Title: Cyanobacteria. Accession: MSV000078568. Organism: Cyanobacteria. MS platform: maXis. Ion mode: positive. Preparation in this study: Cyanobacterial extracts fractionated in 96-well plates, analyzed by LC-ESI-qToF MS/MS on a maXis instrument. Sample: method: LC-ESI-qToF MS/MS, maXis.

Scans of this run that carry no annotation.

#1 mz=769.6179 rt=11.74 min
m/e  relative abundance
158.9591  320
226.9491  536
265.9576  104
362.9227  350
430.9192  162
498.9028  114
566.8860  174
590.5493  116
634.5361  248
634.8734  164
635.5446  306
702.8661  102
752.6022  116
765.6182  110
766.5908  108
767.5389  110
767.6409  150
769.6107  1000

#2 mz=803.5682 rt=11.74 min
m/e  relative abundance
127.0363  97
146.1174  99
158.9975  109
185.0411  148
217.1193  83
226.9504  194
362.9320  164
377.1962  79
480.4327  83
497.2995  174
525.3536  107
546.3432  81
547.3133  128
548.3114  115
741.6248  81
800.7170  83
801.5406  158
803.5648  1000

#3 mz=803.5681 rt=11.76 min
m/e  relative abundance
158.9623  90
193.1169  66
226.9493  174
226.9919  75
228.9543  83
243.0822  95
308.1546  77
362.9207  122
494.5767  69
497.2992  185
499.9038  97
522.6000  66
523.5968  82
547.3340  172
562.5344  69
598.8268  66
801.6343  144
803.5620  1000

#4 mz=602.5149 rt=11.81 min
m/e  relative abundance
111.0581  51
151.0755  58
158.9662  82
222.1308  52
226.9523  168
294.9353  54
362.9213  180
363.9419  64
381.2935  49
430.9151  108
432.9061  48
532.3526  55
536.3231  53
599.4035  55
599.5797  69
599.8750  49
600.4585  74
602.5115  1000

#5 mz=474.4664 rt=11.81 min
m/e  relative abundance
116.0547  70
172.1198  87
200.8602  78
273.1399  76
286.0385  74
407.2477  80
471.3226  171
472.1015  74
472.2322  74
472.3415  76
472.4930  78
474.4644  1000

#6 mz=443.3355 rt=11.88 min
m/e  relative abundance
239.0254  94
242.9245  77
329.1822  86
330.2411  77
440.2716  81
440.5002  57
441.2536  86
441.2924  263
443.3352  1000

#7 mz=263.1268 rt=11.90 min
m/e  relative abundance
185.2286  83
206.1987  81
239.8419  73
261.1328  286
263.1247  1000

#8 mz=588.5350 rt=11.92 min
m/e  relative abundance
145.0504  22
147.0951  26
149.1030  29
156.1422  23
175.9560  27
186.0636  22
251.0854  25
263.1611  23
366.3979  23
524.1464  25
576.5475  47
584.3424  24
584.4052  48
585.3864  47
586.4558  23
586.5184  83
586.5677  29
588.5330  1000

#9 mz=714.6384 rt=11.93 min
m/e  relative abundance
158.9627  65
173.0848  66
174.9384  63
260.8897  71
301.0552  69
446.2682  68
446.8865  63
576.4949  65
634.8702  91
645.2480  74
646.4248  98
647.4547  100
651.4205  78
711.5531  63
711.8706  66
712.6189  849
712.7221  69
714.6360  1000

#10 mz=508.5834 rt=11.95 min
m/e  relative abundance
98.0776  40
237.2260  39
253.0670  35
256.2654  37
270.2667  44
272.2893  36
275.2829  47
285.3057  41
293.1823  38
340.3695  43
345.2227  35
371.1913  36
373.9728  48
464.5152  36
465.3297  41
492.5148  37
492.5547  37
508.5823  1000

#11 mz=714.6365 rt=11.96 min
m/e  relative abundance
317.2074  90
320.8619  72
362.9199  94
383.7896  96
401.2730  74
416.3349  88
430.9013  139
433.1642  82
439.8883  106
470.8760  76
494.5710  86
632.4012  72
702.9023  78
711.4963  74
711.5601  84
711.6379  168
712.6227  1000
714.6362  669

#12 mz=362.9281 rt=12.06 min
m/e  relative abundance
90.9737  61
119.0866  54
142.9813  63
158.9622  515
205.0957  82
216.9134  117
226.9518  1000
227.9516  188
244.1005  53
268.2989  57
279.0487  59
303.1606  54
307.7731  68
310.0188  66
319.9871  53
360.2088  67
361.1393  63
361.2353  59

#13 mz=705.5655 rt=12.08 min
m/e  relative abundance
158.9622  262
226.9500  431
362.9304  109
379.2012  53
430.9127  235
445.3337  56
448.3207  54
494.5593  93
496.5756  87
551.3174  84
565.5257  56
566.8883  56
572.4932  75
634.8586  54
702.5774  57
702.6934  62
703.5325  73
705.5619  1000

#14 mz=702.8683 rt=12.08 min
m/e  relative abundance
155.0655  243
158.9633  654
197.1842  175
226.9496  866
227.9510  188
229.0564  175
270.1934  219
315.3016  175
362.9253  288
430.9131  1000
432.9169  363
434.3683  175
494.5671  216
498.8994  274
659.5560  209
699.6063  223
700.5562  363
700.6066  233

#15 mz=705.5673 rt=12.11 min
m/e  relative abundance
158.9652  56
226.9517  148
294.9376  36
362.9253  77
430.9130  146
431.9108  21
432.9139  29
451.3224  26
494.5612  33
498.9053  84
566.8883  37
634.5325  18
641.5104  18
702.4880  19
703.4562  24
703.5168  21
703.5734  23
705.5620  1000

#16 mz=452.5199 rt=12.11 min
m/e  relative abundance
180.9887  99
226.2518  97
228.2772  51
243.2932  86
261.0144  93
267.1987  74
381.2959  84
385.1773  95
434.6923  84
450.4983  95
452.5181  1000

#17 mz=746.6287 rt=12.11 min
m/e  relative abundance
222.9795  60
268.9616  90
402.3286  63
417.6540  73
442.0974  63
456.2703  68
494.5690  87
508.5694  84
509.5753  64
607.3859  154
676.4286  63
688.6428  67
708.6065  64
709.3829  114
743.5955  61
744.5566  68
744.6041  80
746.6226  1000

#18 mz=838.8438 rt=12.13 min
m/e  relative abundance
158.9627  180
205.1239  96
226.0864  96
226.9498  1000
227.9505  120
270.9818  96
319.1186  103
362.9239  146
419.1956  103
430.9124  216
498.8954  109
566.8833  276
566.9356  107
634.8700  291
702.8595  186
770.8540  178
835.6362  126
838.8439  105

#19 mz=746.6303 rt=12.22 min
m/e  relative abundance
158.9576  30
226.9522  146
241.1565  36
412.7682  33
441.2596  32
494.5665  53
507.1309  30
522.6007  47
523.5997  33
547.3635  35
573.4929  35
631.5596  31
684.3846  30
709.3893  98
710.3790  38
711.2529  45
744.8109  37
746.6249  1000

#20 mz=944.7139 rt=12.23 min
m/e  relative abundance
226.9484  133
293.1341  76
333.9334  73
522.5921  82
569.3774  80
627.4648  80
701.5793  89
705.5714  84
741.5015  98
774.4205  75
811.4669  75
915.1420  75
941.6151  262
941.7715  80
942.6044  147
942.6466  140
942.6876  146
944.7102  1000

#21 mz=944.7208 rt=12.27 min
m/e  relative abundance
226.9488  124
263.1225  42
279.1388  38
362.9210  45
378.0581  37
412.0272  35
494.5587  38
495.5960  34
522.5903  89
646.5104  50
705.5655  59
746.6187  37
814.6055  37
815.6056  37
941.6108  65
942.1221  43
942.6053  47
944.7152  1000

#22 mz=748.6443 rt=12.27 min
m/e  relative abundance
123.0457  73
142.9410  72
249.1424  66
337.3344  64
362.9228  64
491.3191  69
495.5606  70
551.4998  93
691.6384  66
709.3807  1000
710.3804  720
711.3820  495
712.3846  74
745.5587  69
746.4586  69
746.6266  668
746.8429  267
748.6354  981

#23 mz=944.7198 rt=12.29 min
m/e  relative abundance
145.9235  49
158.9628  51
215.9208  38
222.1091  36
301.2056  36
336.9281  42
362.9231  40
522.5841  36
531.8527  37
553.3373  44
705.5683  63
737.6321  57
743.5479  40
939.7761  36
941.6141  74
942.6059  77
943.1594  36
944.7105  1000

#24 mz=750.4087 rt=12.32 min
m/e  relative abundance
341.2840  53
523.3129  39
682.1315  37
693.3541  45
708.0392  37
709.3769  1000
710.3828  424
711.3817  506
711.5485  64
712.3843  186
746.6214  89
746.8438  62
747.5167  71
747.6279  40
747.8569  72
748.6458  259
748.8594  43
750.3990  64

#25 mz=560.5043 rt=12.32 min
m/e  relative abundance
198.9553  80
226.9502  84
265.1991  78
348.1536  75
355.1703  73
491.3621  86
495.1991  69
539.1989  71
546.2699  73
553.5908  61
557.4328  90
557.4891  57
557.5956  76
558.5682  199
560.5001  1000

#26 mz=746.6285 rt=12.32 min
m/e  relative abundance
142.9439  46
158.9652  72
168.0681  37
185.0415  39
226.9485  51
313.2774  37
474.4279  36
494.5682  85
508.5821  46
558.9161  36
607.4902  39
693.3533  44
694.3689  40
709.3798  1000
710.3817  381
711.3836  173
743.5547  49
746.6224  236

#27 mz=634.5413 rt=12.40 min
m/e  relative abundance
158.9658  174
226.9500  1000
235.0565  76
255.8662  73
294.9326  76
362.9258  353
363.9285  76
366.2863  66
421.2941  69
430.9132  667
482.5284  69
498.8933  282
563.5226  98
566.8885  66
572.5337  74
598.8799  85
632.5336  71
634.5325  739

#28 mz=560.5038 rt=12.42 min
m/e  relative abundance
190.9030  8
200.1477  10
211.2393  10
216.9220  8
218.9218  15
226.9521  18
231.1075  10
292.2528  8
324.1038  8
426.4962  11
427.3474  9
513.3406  9
523.3958  8
557.4488  17
557.5738  16
558.4775  19
558.5579  51
560.5038  1000

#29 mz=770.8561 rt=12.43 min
m/e  relative abundance
158.9670  173
226.9517  1000
269.1359  153
362.9236  334
417.0109  314
430.9167  664
473.0796  478
498.9024  288
566.8900  161
634.5455  190
634.8789  498
635.9751  117
637.4214  126
704.6055  177
767.6464  128
768.5629  153
768.7086  184
770.8602  130

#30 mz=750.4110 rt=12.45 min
m/e  relative abundance
226.9516  12
653.3169  16
693.3479  33
694.3545  18
695.3461  23
696.3461  10
709.3832  1000
710.3855  525
711.3815  480
712.3837  226
713.3891  24
746.8480  13
747.5255  11
747.8553  13
748.6475  13
750.4102  34

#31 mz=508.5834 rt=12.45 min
m/e  relative abundance
181.0431  46
191.1836  50
203.0669  44
216.9265  48
226.9574  50
236.1329  49
256.3085  49
268.3006  46
270.3183  50
286.3051  48
326.3398  50
351.1724  46
464.5161  44
474.3375  60
505.5187  44
506.5349  65
506.5596  73
508.5804  1000

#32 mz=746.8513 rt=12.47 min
m/e  relative abundance
226.9508  15
281.8435  11
333.0631  15
489.3354  12
494.5546  14
520.2222  13
653.3160  20
693.3470  50
694.3582  24
695.3411  23
709.1750  14
709.2416  16
709.3818  1000
710.3857  341
711.3799  187
743.5844  11
745.1969  13
746.8427  37
